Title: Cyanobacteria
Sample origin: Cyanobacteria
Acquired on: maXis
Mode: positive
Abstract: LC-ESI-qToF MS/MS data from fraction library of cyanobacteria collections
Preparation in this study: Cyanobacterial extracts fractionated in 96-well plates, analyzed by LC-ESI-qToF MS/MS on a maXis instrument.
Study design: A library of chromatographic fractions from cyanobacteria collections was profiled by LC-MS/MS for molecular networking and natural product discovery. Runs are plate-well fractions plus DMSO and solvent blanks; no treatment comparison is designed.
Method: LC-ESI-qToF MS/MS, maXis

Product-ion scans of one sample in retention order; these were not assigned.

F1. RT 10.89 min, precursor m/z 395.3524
395.3490 / 100 | 393.3099 / 8 | 393.2050 / 10 | 293.1463 / 8 | 275.2719 / 16 | 268.3020 / 7 | 263.1823 / 7 | 226.9505 / 10 | 158.9868 / 7 | 125.1312 / 9

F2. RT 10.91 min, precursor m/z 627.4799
627.4799 / 100 | 625.4502 / 12 | 625.3960 / 11 | 624.6280 / 11 | 561.4322 / 10 | 543.4036 / 13 | 524.8551 / 11 | 226.9507 / 13 | 206.0944 / 11 | 197.0245 / 10

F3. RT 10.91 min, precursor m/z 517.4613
515.5559 / 79 | 515.4695 / 100 | 453.4717 / 38 | 420.4367 / 35 | 300.1410 / 30 | 286.0070 / 26 | 277.2386 / 33 | 227.0053 / 24 | 197.0380 / 25 | 159.0023 / 23

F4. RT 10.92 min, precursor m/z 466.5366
464.5470 / 43 | 463.5196 / 100 | 463.4707 / 51 | 414.4619 / 40 | 314.0657 / 47 | 227.0041 / 71 | 153.1586 / 55 | 150.0607 / 41 | 128.1705 / 45

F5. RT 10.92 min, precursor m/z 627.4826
625.6467 / 99 | 624.7663 / 74 | 517.8096 / 62 | 503.4881 / 100 | 502.5148 / 87 | 489.1383 / 68 | 443.4607 / 62 | 441.4258 / 60 | 238.2475 / 67 | 194.1539 / 87

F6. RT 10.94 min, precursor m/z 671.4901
669.6773 / 30 | 669.6162 / 41 | 668.6161 / 31 | 654.7065 / 40 | 637.0368 / 29 | 614.6173 / 43 | 613.6221 / 100 | 611.6031 / 36 | 363.0010 / 33 | 227.0017 / 36

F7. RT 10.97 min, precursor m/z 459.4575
459.4554 / 100 | 457.3262 / 12 | 441.4439 / 22 | 415.4251 / 10 | 357.3617 / 8 | 331.3298 / 8 | 290.2985 / 9 | 111.1200 / 10 | 105.0706 / 10 | 93.0685 / 9

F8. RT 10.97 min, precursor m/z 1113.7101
1113.7020 / 100 | 1111.6875 / 89 | 1110.6831 / 37 | 1109.6921 / 17 | 1095.6997 / 16 | 1067.6647 / 34 | 915.5621 / 15 | 903.5438 / 18 | 736.4212 / 18 | 362.9197 / 25

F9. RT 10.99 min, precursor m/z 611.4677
611.4607 / 100 | 609.5137 / 5 | 609.4635 / 9 | 608.5027 / 6 | 569.3819 / 4 | 513.3590 / 4 | 425.2908 / 4 | 335.3731 / 5 | 158.9655 / 5 | 133.0314 / 5

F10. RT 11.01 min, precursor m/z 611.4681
611.4650 / 100 | 609.4998 / 5 | 571.3482 / 3 | 513.3920 / 3 | 495.5605 / 3 | 336.9243 / 4 | 226.9495 / 5 | 223.1546 / 3 | 200.9525 / 4 | 173.0814 / 3

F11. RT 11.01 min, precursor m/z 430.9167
429.3706 / 40 | 429.3203 / 8 | 411.3634 / 14 | 363.9471 / 7 | 228.9508 / 7 | 226.9510 / 100 | 191.1081 / 8 | 175.1166 / 11 | 149.0974 / 7 | 109.1051 / 7

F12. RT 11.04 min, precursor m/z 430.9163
429.3768 / 18 | 429.3280 / 11 | 428.2282 / 6 | 411.3642 / 12 | 393.3483 / 7 | 362.9327 / 12 | 294.9411 / 7 | 227.9549 / 8 | 226.9522 / 100 | 158.9624 / 17

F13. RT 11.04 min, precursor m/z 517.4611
517.4565 / 100 | 515.4410 / 77 | 515.3557 / 17 | 442.3187 / 9 | 336.2090 / 10 | 266.1938 / 8 | 245.1496 / 9 | 233.0434 / 9 | 226.9520 / 14 | 202.1844 / 9

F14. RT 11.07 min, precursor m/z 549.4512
549.4468 / 100 | 547.8447 / 8 | 547.4312 / 11 | 547.3845 / 17 | 546.5989 / 12 | 536.2649 / 7 | 426.3284 / 10 | 416.5104 / 8 | 326.9632 / 8 | 193.0095 / 7

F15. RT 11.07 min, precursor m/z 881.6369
881.6312 / 100 | 879.6028 / 12 | 839.5305 / 7 | 608.7967 / 8 | 573.4638 / 10 | 515.4376 / 10 | 357.1948 / 8 | 323.2453 / 8 | 282.2791 / 9 | 200.9520 / 11

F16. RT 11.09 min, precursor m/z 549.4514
549.4467 / 100 | 547.4301 / 14 | 546.4612 / 10 | 501.4197 / 12 | 291.2130 / 9 | 290.2153 / 9 | 282.3188 / 7 | 265.2066 / 7 | 262.1802 / 7 | 250.2230 / 7

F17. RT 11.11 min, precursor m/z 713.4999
713.4938 / 100 | 711.5133 / 10 | 654.4709 / 9 | 653.4725 / 16 | 646.5310 / 10 | 594.4672 / 11 | 375.2402 / 11 | 288.9754 / 8 | 265.2725 / 10 | 226.9470 / 18

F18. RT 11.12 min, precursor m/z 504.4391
504.4363 / 83 | 502.4984 / 66 | 502.4315 / 45 | 502.3406 / 41 | 501.3445 / 39 | 438.3607 / 47 | 437.3554 / 100 | 362.3030 / 39 | 150.0923 / 35 | 123.0603 / 42

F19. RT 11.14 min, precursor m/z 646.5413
646.5386 / 100 | 644.4886 / 19 | 643.5294 / 9 | 643.4534 / 13 | 626.4247 / 10 | 579.4487 / 8 | 446.8876 / 9 | 264.2679 / 14 | 152.0644 / 8 | 129.0490 / 9

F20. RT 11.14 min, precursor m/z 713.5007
713.4964 / 100 | 709.5519 / 9 | 668.4598 / 9 | 654.5222 / 11 | 457.2429 / 9 | 261.1034 / 10 | 226.2179 / 9 | 198.0789 / 10 | 189.0907 / 9 | 139.0435 / 12

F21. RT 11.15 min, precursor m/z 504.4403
504.4358 / 100 | 501.5275 / 40 | 501.3376 / 63 | 487.4377 / 37 | 375.2720 / 38 | 366.2851 / 38 | 362.3153 / 38 | 318.3047 / 38 | 190.9041 / 35 | 184.8858 / 59

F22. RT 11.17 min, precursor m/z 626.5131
626.5065 / 100 | 624.6270 / 9 | 624.4932 / 27 | 623.4887 / 22 | 607.5507 / 12 | 606.5411 / 12 | 340.3522 / 11 | 310.1741 / 9 | 264.2758 / 9 | 227.0961 / 10

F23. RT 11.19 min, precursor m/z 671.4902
671.4849 / 100 | 669.9625 / 6 | 669.4651 / 4 | 668.5363 / 2 | 612.4669 / 6 | 611.4628 / 15 | 339.2704 / 2 | 226.9530 / 3 | 183.0604 / 10 | 135.0710 / 2

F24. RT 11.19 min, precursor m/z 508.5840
508.5815 / 100 | 506.2866 / 3 | 492.1500 / 3 | 441.2900 / 4 | 438.2801 / 4 | 284.9174 / 3 | 284.3063 / 3 | 278.2579 / 3 | 270.3108 / 3 | 256.3000 / 5

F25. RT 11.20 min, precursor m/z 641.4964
641.4886 / 100 | 639.4528 / 70 | 599.5038 / 49 | 576.8845 / 25 | 504.8456 / 25 | 478.3311 / 28 | 477.3175 / 33 | 303.2333 / 22 | 293.2793 / 26 | 207.0613 / 27

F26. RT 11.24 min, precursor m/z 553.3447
551.3710 / 5 | 499.2886 / 6 | 498.2827 / 41 | 497.2802 / 100 | 442.2159 / 6 | 441.2130 / 13

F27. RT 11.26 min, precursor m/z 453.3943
453.3903 / 100 | 451.3045 / 1 | 450.8934 / 1 | 450.5278 / 1 | 450.3906 / 1 | 450.3146 / 1 | 337.8412 / 1 | 337.3220 / 1 | 228.2736 / 1 | 176.0839 / 1

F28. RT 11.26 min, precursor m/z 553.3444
551.4269 / 17 | 550.6254 / 6 | 550.4559 / 6 | 550.4164 / 8 | 499.2809 / 6 | 498.2805 / 58 | 497.2780 / 100 | 443.0878 / 6 | 441.2124 / 9 | 210.1134 / 6

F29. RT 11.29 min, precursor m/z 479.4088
479.4059 / 100 | 477.4104 / 2 | 476.3982 / 5 | 439.1214 / 2 | 433.3722 / 3 | 421.0967 / 3 | 312.0471 / 2 | 262.1786 / 3 | 256.2970 / 3 | 172.1125 / 3

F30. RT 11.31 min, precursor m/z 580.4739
580.4694 / 100 | 578.5156 / 25 | 563.4617 / 27 | 562.4578 / 38 | 452.3507 / 46 | 413.3211 / 24 | 412.3186 / 54 | 371.3125 / 35 | 370.2704 / 42 | 330.2798 / 30

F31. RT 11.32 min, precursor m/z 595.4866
593.5969 / 40 | 593.4708 / 57 | 593.4322 / 100 | 497.2787 / 49 | 493.3924 / 49 | 362.9329 / 85 | 361.3469 / 37 | 356.0734 / 36 | 226.9538 / 81 | 172.1243 / 45

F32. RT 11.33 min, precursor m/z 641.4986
641.4969 / 100 | 638.4576 / 6 | 637.4510 / 6 | 599.4945 / 6 | 597.4434 / 5 | 567.5199 / 6 | 559.4150 / 5 | 360.2882 / 5 | 277.1362 / 4 | 202.2184 / 10

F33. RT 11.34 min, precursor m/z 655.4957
655.4917 / 100 | 653.4769 / 16 | 598.4800 / 7 | 597.4788 / 9 | 596.4581 / 9 | 595.4673 / 9 | 539.4185 / 7 | 413.3085 / 8 | 399.2797 / 8 | 259.1714 / 7

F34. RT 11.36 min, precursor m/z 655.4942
655.4889 / 100 | 653.4718 / 11 | 640.5360 / 6 | 595.4713 / 15 | 561.3811 / 6 | 442.3387 / 6 | 304.1623 / 6 | 274.1162 / 6 | 176.0683 / 5 | 146.1059 / 6

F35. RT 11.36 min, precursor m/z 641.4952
641.4939 / 100 | 639.5486 / 5 | 639.4606 / 10 | 638.4709 / 8 | 599.5262 / 5 | 503.8926 / 5 | 331.1910 / 5 | 315.1700 / 5 | 262.1658 / 6 | 158.9672 / 6

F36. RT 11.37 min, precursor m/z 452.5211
452.5177 / 100 | 450.5017 / 8 | 449.1840 / 8 | 443.7967 / 8 | 413.2672 / 8 | 261.0198 / 9 | 228.2671 / 8 | 178.9906 / 9 | 139.9979 / 9 | 121.1013 / 8

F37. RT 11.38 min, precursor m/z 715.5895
715.5831 / 100 | 713.5663 / 14 | 713.5022 / 13 | 712.5435 / 4 | 701.5810 / 4 | 671.6317 / 4 | 671.5418 / 4 | 648.5501 / 4 | 295.1599 / 4 | 205.1381 / 3

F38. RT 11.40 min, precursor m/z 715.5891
715.5848 / 100 | 713.5679 / 4 | 713.5095 / 6 | 671.5588 / 3 | 653.4711 / 1 | 575.4662 / 1 | 550.4562 / 1 | 549.4510 / 1 | 447.8932 / 1 | 226.9458 / 1

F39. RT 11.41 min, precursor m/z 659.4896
659.4845 / 100 | 657.5152 / 22 | 657.4678 / 13 | 656.4977 / 25 | 599.4633 / 11 | 524.8348 / 10 | 320.8604 / 10 | 278.6900 / 13 | 252.8758 / 13 | 155.0516 / 11

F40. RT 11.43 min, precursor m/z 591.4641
591.4579 / 100 | 589.4470 / 23 | 589.3947 / 31 | 588.4920 / 11 | 588.4265 / 8 | 497.2702 / 8 | 495.5662 / 8 | 400.3582 / 6 | 291.1965 / 6 | 275.2482 / 7

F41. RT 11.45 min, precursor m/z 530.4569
530.4518 / 100 | 528.5502 / 18 | 514.4542 / 22 | 513.4466 / 40 | 512.4427 / 80 | 443.3674 / 15 | 442.3602 / 43 | 391.3276 / 16 | 390.3325 / 34 | 226.9510 / 44

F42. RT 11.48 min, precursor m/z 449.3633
449.3570 / 100 | 447.3448 / 31 | 429.1402 / 12 | 385.1724 / 13 | 256.3018 / 11 | 243.9354 / 11 | 219.1024 / 11 | 188.9814 / 13 | 158.9591 / 11 | 91.0522 / 13

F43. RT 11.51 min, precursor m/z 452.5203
452.5196 / 100 | 450.3563 / 9 | 450.3116 / 8 | 450.2575 / 9 | 449.3604 / 21 | 335.1623 / 9 | 264.2715 / 10 | 229.2699 / 8 | 228.2644 / 16 | 140.0287 / 9

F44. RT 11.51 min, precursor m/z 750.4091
747.8403 / 9 | 747.5205 / 7 | 713.3858 / 7 | 712.3854 / 14 | 711.3816 / 64 | 710.3829 / 50 | 709.3801 / 100 | 693.3509 / 8 | 495.5698 / 9 | 494.5643 / 15

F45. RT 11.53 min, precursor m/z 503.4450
501.4464 / 100 | 434.4111 / 48 | 425.5001 / 43 | 404.4888 / 45 | 395.3138 / 44 | 336.2804 / 56 | 250.9415 / 42 | 248.9624 / 41 | 225.1295 / 41 | 122.0856 / 40

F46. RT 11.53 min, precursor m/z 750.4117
712.5382 / 19 | 711.5377 / 51 | 710.5408 / 26 | 709.5379 / 100 | 709.1138 / 5 | 494.6779 / 6 | 227.0002 / 7

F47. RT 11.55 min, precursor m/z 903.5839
759.7253 / 43 | 758.6887 / 71 | 757.6889 / 89 | 647.4791 / 42 | 607.8902 / 44 | 581.3966 / 42 | 522.7126 / 74 | 494.6800 / 56 | 431.0191 / 42 | 227.0004 / 100

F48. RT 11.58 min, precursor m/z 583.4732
581.6143 / 54 | 581.5836 / 51 | 581.5115 / 54 | 580.7713 / 95 | 580.6832 / 46 | 580.6008 / 100 | 580.5579 / 94 | 482.6757 / 48 | 189.0586 / 45 | 158.9976 / 69

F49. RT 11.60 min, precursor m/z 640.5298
637.8829 / 85 | 620.8700 / 78 | 582.7167 / 88 | 572.7305 / 76 | 570.7313 / 76 | 504.6894 / 81 | 437.1993 / 100 | 413.4344 / 90 | 363.0880 / 76 | 349.4206 / 76

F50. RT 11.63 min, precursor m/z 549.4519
547.5679 / 100 | 546.7124 / 49 | 546.5727 / 52 | 534.6830 / 51 | 518.5814 / 50 | 391.4303 / 79 | 265.2803 / 51 | 236.2889 / 48 | 224.1338 / 49 | 107.0306 / 53

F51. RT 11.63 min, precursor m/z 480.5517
478.5396 / 100 | 478.5070 / 79 | 477.5315 / 92 | 446.3758 / 77 | 441.4102 / 73 | 441.2397 / 75 | 415.0874 / 71 | 265.3130 / 67

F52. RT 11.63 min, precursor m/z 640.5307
638.6112 / 70 | 638.3717 / 54 | 637.5220 / 55 | 606.5165 / 54 | 581.5923 / 94 | 563.5409 / 65 | 436.9843 / 58 | 258.2983 / 69 | 183.1037 / 100 | 154.1633 / 60

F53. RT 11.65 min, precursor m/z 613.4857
613.4803 / 100 | 611.4633 / 1

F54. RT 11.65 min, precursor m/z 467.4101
467.4072 / 100 | 465.5492 / 9 | 465.4103 / 14 | 464.5080 / 6 | 464.4309 / 7 | 438.6625 / 7 | 314.3399 / 7 | 242.2780 / 6 | 226.9518 / 7 | 167.0851 / 6

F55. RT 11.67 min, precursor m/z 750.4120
750.4057 / 6 | 712.3812 / 21 | 711.3796 / 62 | 710.3831 / 51 | 709.3807 / 100 | 613.4785 / 4

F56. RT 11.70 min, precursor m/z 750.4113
713.3843 / 5 | 712.3808 / 20 | 711.3799 / 49 | 710.3815 / 47 | 709.3790 / 100

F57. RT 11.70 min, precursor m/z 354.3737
354.3718 / 100 | 344.2631 / 5 | 313.3002 / 4 | 310.1236 / 4 | 242.2498 / 4 | 226.9520 / 4 | 187.8776 / 4 | 142.1184 / 5 | 114.0876 / 5 | 102.0876 / 4

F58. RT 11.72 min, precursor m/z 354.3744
354.3723 / 100 | 352.3680 / 2 | 352.1700 / 3 | 321.2058 / 2 | 158.9640 / 4 | 158.1570 / 2 | 116.1032 / 2 | 112.1127 / 2 | 102.0922 / 2 | 90.9781 / 2

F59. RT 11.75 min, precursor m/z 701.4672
701.4626 / 100 | 699.5364 / 17 | 566.8884 / 23 | 498.9029 / 13 | 475.3034 / 36 | 430.9137 / 42 | 362.9219 / 22 | 249.1467 / 21 | 226.9508 / 51 | 158.9635 / 25

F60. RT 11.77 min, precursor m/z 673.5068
673.5006 / 100 | 671.5365 / 2 | 671.4737 / 3 | 670.5543 / 2 | 670.5228 / 2 | 615.4901 / 2 | 614.4849 / 2 | 613.4806 / 6 | 226.9461 / 3 | 183.0647 / 1
